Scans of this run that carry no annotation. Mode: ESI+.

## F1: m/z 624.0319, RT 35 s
ms2:
- [393.969, 37]
- [455.984, 32]
- [477.988, 62]
- [540.004, 135]
- [558.015, 45]
- [622.028, 1000]

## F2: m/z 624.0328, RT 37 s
ms2:
- [393.969, 33]
- [477.988, 54]
- [540.004, 101]
- [558.013, 37]
- [622.029, 1000]

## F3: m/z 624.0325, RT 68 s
ms2:
- [393.969, 40]
- [455.986, 33]
- [475.992, 35]
- [477.987, 48]
- [540.004, 127]
- [558.016, 38]
- [622.029, 1000]

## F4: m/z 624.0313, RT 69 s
ms2:
- [393.968, 37]
- [475.991, 32]
- [477.990, 60]
- [540.005, 135]
- [558.016, 49]
- [622.029, 1000]

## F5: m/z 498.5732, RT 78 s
ms2:
- [102.048, 137]
- [127.084, 147]
- [129.042, 131]
- [129.100, 115]
- [135.030, 277]
- [136.062, 386]
- [148.854, 121]
- [150.172, 111]
- [152.055, 1000]
- [153.052, 121]
- [162.064, 113]
- [166.078, 137]
- [175.077, 127]
- [176.986, 131]
- [178.067, 117]
- [204.045, 111]
- [209.947, 113]
- [217.992, 121]
- [218.066, 133]
- [253.085, 125]
- [255.103, 131]
- [257.025, 113]
- [268.977, 121]
- [288.041, 291]
- [294.188, 115]
- [317.036, 111]
- [318.851, 121]
- [339.785, 113]
- [374.866, 121]
- [386.022, 123]
- [386.114, 154]
- [387.780, 133]
- [410.836, 115]
- [415.730, 125]
- [428.031, 119]
- [441.109, 129]

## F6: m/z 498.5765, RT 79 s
ms2:
- [95.022, 209]
- [97.027, 118]
- [98.983, 111]
- [110.038, 121]
- [112.050, 322]
- [120.078, 118]
- [127.085, 102]
- [130.064, 123]
- [136.028, 116]
- [136.060, 370]
- [137.057, 106]
- [146.063, 119]
- [152.056, 1000]
- [163.063, 99]
- [177.034, 131]
- [180.067, 112]
- [190.061, 100]
- [210.847, 106]
- [211.037, 109]
- [236.113, 99]
- [240.097, 114]
- [241.158, 106]
- [254.050, 99]
- [288.036, 144]
- [306.044, 175]
- [308.071, 123]
- [321.918, 111]
- [330.062, 106]
- [369.188, 100]
- [386.013, 147]
- [388.998, 119]
- [409.254, 118]
- [432.931, 107]
- [434.123, 99]
- [483.221, 121]
- [491.175, 99]

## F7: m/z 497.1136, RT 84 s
ms2:
- [97.027, 72]
- [98.985, 86]
- [112.048, 178]
- [120.082, 133]
- [129.103, 72]
- [136.062, 154]
- [142.084, 127]
- [144.865, 122]
- [152.056, 1000]
- [153.053, 79]
- [163.063, 74]
- [176.991, 75]
- [177.035, 91]
- [178.058, 135]
- [183.116, 99]
- [186.122, 73]
- [195.004, 74]
- [242.062, 70]
- [261.126, 73]
- [275.098, 112]
- [282.988, 85]
- [288.035, 205]
- [296.063, 75]
- [306.051, 98]
- [314.211, 69]
- [337.101, 70]
- [338.142, 73]
- [344.174, 72]
- [353.982, 69]
- [354.914, 70]
- [366.106, 92]
- [388.991, 69]
- [402.144, 76]
- [423.151, 81]
- [448.290, 70]
- [472.190, 72]

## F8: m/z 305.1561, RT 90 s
ms2:
- [94.037, 86]
- [102.058, 91]
- [103.054, 94]
- [104.051, 80]
- [112.926, 104]
- [120.078, 82]
- [121.099, 82]
- [124.004, 97]
- [129.128, 100]
- [131.996, 88]
- [134.080, 80]
- [146.058, 94]
- [161.104, 107]
- [169.044, 82]
- [169.126, 92]
- [170.051, 109]
- [171.008, 85]
- [175.114, 82]
- [195.123, 97]
- [196.904, 82]
- [197.127, 80]
- [199.069, 82]
- [202.087, 113]
- [209.915, 100]
- [223.028, 80]
- [224.190, 82]
- [234.890, 94]
- [235.024, 98]
- [250.857, 103]
- [254.069, 89]
- [271.186, 95]
- [272.887, 123]
- [277.262, 112]
- [298.074, 82]
- [302.055, 92]
- [305.154, 1000]

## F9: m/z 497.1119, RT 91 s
ms2:
- [110.040, 100]
- [111.078, 99]
- [112.049, 271]
- [126.058, 100]
- [130.080, 102]
- [135.033, 105]
- [136.061, 699]
- [152.056, 1000]
- [153.050, 114]
- [162.067, 139]
- [173.094, 120]
- [177.032, 196]
- [179.026, 109]
- [180.142, 107]
- [182.092, 102]
- [191.064, 122]
- [195.115, 137]
- [206.071, 102]
- [213.011, 100]
- [288.040, 304]
- [306.048, 146]
- [307.057, 115]
- [307.186, 105]
- [330.090, 104]
- [349.072, 112]
- [352.977, 100]
- [360.848, 112]
- [366.854, 114]
- [386.010, 141]
- [387.021, 110]
- [388.074, 117]
- [423.446, 112]
- [437.149, 110]
- [458.107, 109]
- [467.261, 100]
- [469.227, 102]

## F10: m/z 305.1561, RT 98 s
ms2:
- [108.066, 84]
- [109.099, 122]
- [111.868, 73]
- [117.074, 85]
- [120.085, 76]
- [127.082, 88]
- [130.049, 76]
- [131.089, 90]
- [133.065, 87]
- [135.044, 87]
- [136.074, 82]
- [141.065, 73]
- [142.028, 79]
- [149.097, 99]
- [151.082, 78]
- [162.031, 97]
- [166.018, 82]
- [167.093, 88]
- [173.869, 93]
- [175.025, 81]
- [185.029, 85]
- [196.046, 107]
- [200.058, 82]
- [202.019, 112]
- [208.894, 87]
- [215.047, 121]
- [223.159, 78]
- [231.042, 91]
- [237.058, 107]
- [240.862, 97]
- [251.135, 115]
- [255.040, 91]
- [257.073, 75]
- [263.909, 87]
- [264.889, 87]
- [305.157, 1000]

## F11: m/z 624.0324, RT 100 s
ms2:
- [393.969, 32]
- [477.986, 50]
- [540.005, 138]
- [558.016, 41]
- [622.029, 1000]

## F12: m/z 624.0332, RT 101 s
ms2:
- [393.968, 44]
- [475.991, 36]
- [477.987, 54]
- [540.005, 153]
- [558.015, 44]
- [622.029, 1000]

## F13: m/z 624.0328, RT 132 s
ms2:
- [393.969, 35]
- [475.992, 30]
- [477.988, 51]
- [540.005, 130]
- [558.015, 39]
- [622.029, 1000]

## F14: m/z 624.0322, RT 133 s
ms2:
- [393.969, 34]
- [475.992, 32]
- [477.987, 53]
- [540.005, 118]
- [558.015, 43]
- [622.029, 1000]

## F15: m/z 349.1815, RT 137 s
ms2:
- [110.072, 36]
- [116.091, 47]
- [129.104, 68]
- [132.083, 39]
- [136.078, 58]
- [138.894, 36]
- [139.047, 43]
- [143.077, 45]
- [144.075, 53]
- [157.092, 39]
- [166.100, 41]
- [171.154, 52]
- [175.117, 40]
- [187.064, 48]
- [188.070, 181]
- [188.912, 35]
- [189.073, 58]
- [189.113, 52]
- [200.066, 40]
- [214.095, 39]
- [237.089, 43]
- [248.922, 36]
- [270.051, 41]
- [271.190, 37]
- [276.135, 36]
- [277.196, 36]
- [278.900, 54]
- [284.183, 43]
- [286.914, 40]
- [289.972, 41]
- [306.138, 44]
- [317.227, 39]
- [322.201, 51]
- [326.693, 38]
- [336.674, 38]
- [349.181, 1000]

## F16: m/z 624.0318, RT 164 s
ms2:
- [393.969, 32]
- [455.986, 33]
- [475.992, 33]
- [477.989, 45]
- [540.005, 122]
- [558.016, 47]
- [622.029, 1000]

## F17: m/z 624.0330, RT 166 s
ms2:
- [393.969, 33]
- [475.992, 39]
- [477.987, 58]
- [540.005, 136]
- [558.015, 41]
- [622.029, 1000]

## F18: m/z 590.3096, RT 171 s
ms2:
- [110.072, 1000]
- [127.086, 146]
- [129.101, 589]
- [148.060, 271]
- [155.081, 246]
- [156.077, 132]
- [167.091, 323]
- [171.074, 129]
- [178.054, 217]
- [189.083, 124]
- [195.083, 134]
- [196.113, 124]
- [198.121, 128]
- [213.123, 209]
- [226.111, 147]
- [230.115, 125]
- [231.098, 255]
- [240.099, 120]
- [240.136, 318]
- [252.129, 139]
- [259.147, 134]
- [281.126, 142]
- [314.133, 129]
- [321.161, 171]
- [344.185, 148]
- [349.189, 148]
- [359.151, 150]
- [359.195, 134]
- [360.136, 222]
- [446.223, 120]
- [464.246, 137]
- [472.225, 143]
- [533.252, 167]
- [544.261, 139]
- [571.275, 127]
- [588.317, 196]

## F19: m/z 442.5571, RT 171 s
ms2:
- [110.071, 1000]
- [112.084, 173]
- [113.073, 139]
- [120.080, 264]
- [129.101, 350]
- [130.085, 221]
- [130.105, 165]
- [144.125, 119]
- [147.113, 271]
- [152.057, 213]
- [175.118, 190]
- [183.110, 149]
- [195.087, 144]
- [196.076, 132]
- [201.119, 147]
- [211.141, 142]
- [212.116, 135]
- [230.134, 124]
- [241.078, 125]
- [244.165, 193]
- [246.187, 178]
- [249.145, 137]
- [258.143, 149]
- [278.114, 135]
- [280.169, 130]
- [285.128, 216]
- [307.719, 137]
- [350.654, 132]
- [369.167, 165]
- [369.211, 122]
- [379.124, 132]
- [387.910, 135]
- [392.248, 120]
- [398.179, 185]
- [400.157, 130]
- [416.229, 119]

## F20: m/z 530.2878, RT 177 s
ms2:
- [110.068, 354]
- [120.080, 175]
- [129.103, 389]
- [136.078, 356]
- [152.052, 215]
- [155.082, 295]
- [156.075, 1000]
- [158.094, 215]
- [167.093, 549]
- [169.095, 208]
- [173.126, 366]
- [178.062, 333]
- [183.145, 215]
- [185.055, 194]
- [187.143, 312]
- [195.087, 392]
- [195.110, 335]
- [200.135, 234]
- [216.098, 270]
- [226.116, 242]
- [227.111, 486]
- [235.113, 177]
- [243.134, 179]
- [269.129, 187]
- [287.133, 185]
- [302.129, 221]
- [311.173, 189]
- [315.174, 248]
- [328.240, 171]
- [329.177, 185]
- [332.728, 175]
- [426.231, 271]
- [464.182, 177]
- [472.220, 185]
- [475.280, 187]
- [477.357, 185]

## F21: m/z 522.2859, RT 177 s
ms2:
- [104.052, 203]
- [110.070, 268]
- [112.046, 211]
- [120.081, 347]
- [129.102, 702]
- [136.060, 396]
- [136.078, 331]
- [141.101, 336]
- [152.057, 244]
- [167.124, 217]
- [173.128, 225]
- [185.058, 244]
- [185.163, 1000]
- [186.165, 260]
- [201.121, 387]
- [202.132, 211]
- [213.162, 371]
- [214.153, 233]
- [232.126, 214]
- [258.109, 309]
- [265.143, 217]
- [279.136, 225]
- [284.120, 360]
- [307.036, 328]
- [312.138, 228]
- [315.160, 244]
- [323.961, 228]
- [325.125, 209]
- [346.100, 209]
- [354.121, 214]
- [393.694, 260]
- [409.165, 239]
- [416.215, 344]
- [421.248, 225]
- [477.232, 217]
- [496.257, 263]

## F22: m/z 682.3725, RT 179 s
ms2:
- [102.057, 265]
- [110.072, 417]
- [112.047, 236]
- [127.089, 162]
- [129.100, 212]
- [130.049, 453]
- [140.075, 150]
- [141.098, 254]
- [151.965, 170]
- [155.076, 214]
- [169.096, 421]
- [195.108, 156]
- [199.071, 302]
- [213.084, 282]
- [240.133, 417]
- [241.080, 347]
- [256.181, 164]
- [259.093, 196]
- [284.125, 226]
- [288.122, 166]
- [313.155, 154]
- [317.101, 154]
- [324.118, 166]
- [332.144, 275]
- [342.126, 1000]
- [360.138, 194]
- [369.746, 154]
- [390.188, 168]
- [413.165, 333]
- [414.171, 257]
- [469.270, 206]
- [496.596, 176]
- [523.287, 186]
- [612.307, 158]
- [622.022, 531]
- [623.048, 152]

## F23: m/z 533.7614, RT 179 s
ms2:
- [110.073, 356]
- [112.081, 230]
- [120.081, 194]
- [129.100, 396]
- [133.060, 238]
- [136.063, 192]
- [140.068, 214]
- [141.101, 276]
- [143.119, 220]
- [150.099, 146]
- [156.092, 152]
- [158.091, 204]
- [169.092, 262]
- [173.127, 1000]
- [175.118, 334]
- [177.100, 264]
- [186.087, 176]
- [187.069, 214]
- [195.086, 288]
- [197.158, 150]
- [201.120, 206]
- [225.126, 168]
- [230.117, 206]
- [235.067, 152]
- [258.142, 156]
- [259.113, 150]
- [269.126, 260]
- [279.960, 150]
- [280.094, 290]
- [280.176, 150]
- [286.144, 304]
- [290.819, 150]
- [393.131, 168]
- [471.348, 170]
- [483.317, 160]
- [515.289, 152]

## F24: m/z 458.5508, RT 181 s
ms2:
- [102.054, 271]
- [110.070, 462]
- [129.066, 165]
- [129.102, 291]
- [133.095, 153]
- [136.076, 646]
- [141.067, 147]
- [143.117, 219]
- [154.065, 175]
- [157.136, 154]
- [158.087, 292]
- [166.062, 148]
- [173.090, 259]
- [175.118, 520]
- [181.107, 271]
- [187.105, 240]
- [192.075, 483]
- [201.088, 205]
- [207.124, 157]
- [209.102, 1000]
- [215.137, 165]
- [224.098, 172]
- [226.118, 151]
- [226.152, 147]
- [227.104, 157]
- [243.133, 180]
- [251.115, 171]
- [264.139, 154]
- [280.139, 172]
- [285.186, 201]
- [287.132, 228]
- [294.117, 211]
- [304.157, 279]
- [337.163, 222]
- [405.140, 190]
- [417.246, 264]

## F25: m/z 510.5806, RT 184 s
ms2:
- [102.054, 216]
- [110.070, 1000]
- [119.051, 311]
- [129.101, 327]
- [135.028, 249]
- [136.074, 729]
- [141.105, 238]
- [152.054, 380]
- [153.066, 294]
- [164.117, 298]
- [172.097, 225]
- [173.090, 338]
- [175.118, 585]
- [183.115, 342]
- [186.127, 214]
- [199.111, 287]
- [201.086, 307]
- [209.105, 316]
- [213.083, 210]
- [226.123, 256]
- [229.110, 347]
- [238.136, 298]
- [248.113, 247]
- [257.083, 221]
- [269.126, 517]
- [287.134, 285]
- [295.188, 243]
- [296.158, 219]
- [304.156, 331]
- [319.188, 298]
- [326.155, 254]
- [337.159, 322]
- [337.200, 285]
- [414.201, 212]
- [417.243, 221]
- [488.278, 289]

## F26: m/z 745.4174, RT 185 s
ms2:
- [73.902, 60]
- [110.072, 157]
- [147.073, 63]
- [174.055, 63]
- [175.119, 73]
- [211.151, 56]
- [213.113, 60]
- [225.125, 76]
- [243.128, 82]
- [248.121, 126]
- [251.125, 63]
- [253.165, 160]
- [254.165, 71]
- [274.094, 61]
- [304.132, 59]
- [383.148, 60]
- [387.143, 60]
- [399.231, 116]
- [411.078, 58]
- [445.181, 60]
- [453.283, 66]
- [481.344, 62]
- [555.326, 69]
- [562.249, 61]
- [584.275, 96]
- [599.357, 74]
- [605.250, 65]
- [617.364, 75]
- [618.356, 66]
- [635.163, 57]
- [654.979, 58]
- [661.312, 74]
- [682.800, 57]
- [701.365, 60]
- [741.804, 62]
- [745.419, 1000]

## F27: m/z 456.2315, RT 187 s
ms2:
- [110.071, 490]
- [111.072, 129]
- [114.053, 137]
- [120.078, 212]
- [129.102, 121]
- [141.063, 219]
- [153.066, 141]
- [156.075, 1000]
- [157.059, 127]
- [158.092, 265]
- [159.074, 862]
- [159.119, 197]
- [160.074, 117]
- [165.113, 164]
- [169.096, 125]
- [169.133, 163]
- [181.111, 205]
- [186.086, 110]
- [187.070, 245]
- [187.143, 159]
- [215.098, 115]
- [216.098, 386]
- [223.104, 151]
- [225.169, 113]
- [227.113, 630]
- [240.130, 131]
- [249.127, 120]
- [257.161, 120]
- [269.119, 117]
- [287.132, 607]
- [298.105, 120]
- [311.174, 113]
- [326.181, 244]
- [397.218, 219]
- [400.223, 142]
- [429.253, 123]

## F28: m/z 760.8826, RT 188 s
ms2:
- [110.069, 200]
- [127.082, 132]
- [136.059, 121]
- [141.100, 219]
- [155.080, 152]
- [169.097, 281]
- [170.099, 114]
- [185.093, 134]
- [195.077, 194]
- [199.111, 160]
- [212.141, 122]
- [213.089, 145]
- [240.133, 452]
- [241.081, 193]
- [259.089, 144]
- [266.146, 120]
- [298.136, 181]
- [300.116, 115]
- [301.163, 138]
- [324.121, 170]
- [332.146, 117]
- [342.129, 1000]
- [343.131, 306]
- [360.137, 112]
- [361.145, 145]
- [413.164, 744]
- [414.161, 189]
- [431.175, 142]
- [432.180, 159]
- [444.246, 410]
- [445.246, 144]
- [479.264, 142]
- [480.263, 114]
- [541.295, 183]
- [545.795, 193]
- [612.329, 251]

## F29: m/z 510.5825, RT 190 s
ms2:
- [110.071, 746]
- [129.103, 180]
- [136.075, 1000]
- [154.060, 132]
- [155.083, 158]
- [157.131, 209]
- [172.066, 114]
- [173.091, 282]
- [175.118, 510]
- [181.109, 221]
- [185.128, 153]
- [201.086, 258]
- [208.107, 120]
- [209.102, 229]
- [226.118, 123]
- [227.100, 131]
- [238.127, 122]
- [243.132, 171]
- [248.115, 248]
- [251.112, 122]
- [258.107, 174]
- [266.123, 240]
- [269.123, 228]
- [287.134, 217]
- [304.159, 314]
- [337.159, 198]
- [337.199, 250]
- [365.193, 112]
- [367.164, 114]
- [379.179, 118]
- [408.234, 153]
- [417.242, 341]
- [436.225, 340]
- [488.280, 609]
- [489.281, 161]
- [493.247, 147]

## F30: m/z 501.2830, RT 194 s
ms2:
- [110.071, 148]
- [120.078, 161]
- [129.102, 1000]
- [130.046, 146]
- [130.083, 239]
- [136.074, 170]
- [139.091, 166]
- [141.063, 166]
- [147.073, 305]
- [147.110, 285]
- [152.055, 285]
- [153.104, 152]
- [159.113, 154]
- [169.096, 140]
- [171.114, 460]
- [173.093, 225]
- [183.075, 215]
- [186.122, 402]
- [188.072, 159]
- [193.095, 146]
- [195.109, 159]
- [197.121, 146]
- [198.127, 147]
- [198.170, 190]
- [199.106, 154]
- [215.138, 204]
- [216.135, 248]
- [231.093, 150]
- [240.136, 142]
- [244.094, 182]
- [260.195, 402]
- [299.167, 220]
- [323.212, 142]
- [326.176, 190]
- [357.170, 247]
- [386.201, 142]

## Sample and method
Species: Homo sapiens
Instrument: maXis
Preparation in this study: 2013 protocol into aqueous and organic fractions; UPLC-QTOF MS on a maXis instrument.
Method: aqueous extract, maXis
Material: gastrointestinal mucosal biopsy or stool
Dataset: Human dataset
Repository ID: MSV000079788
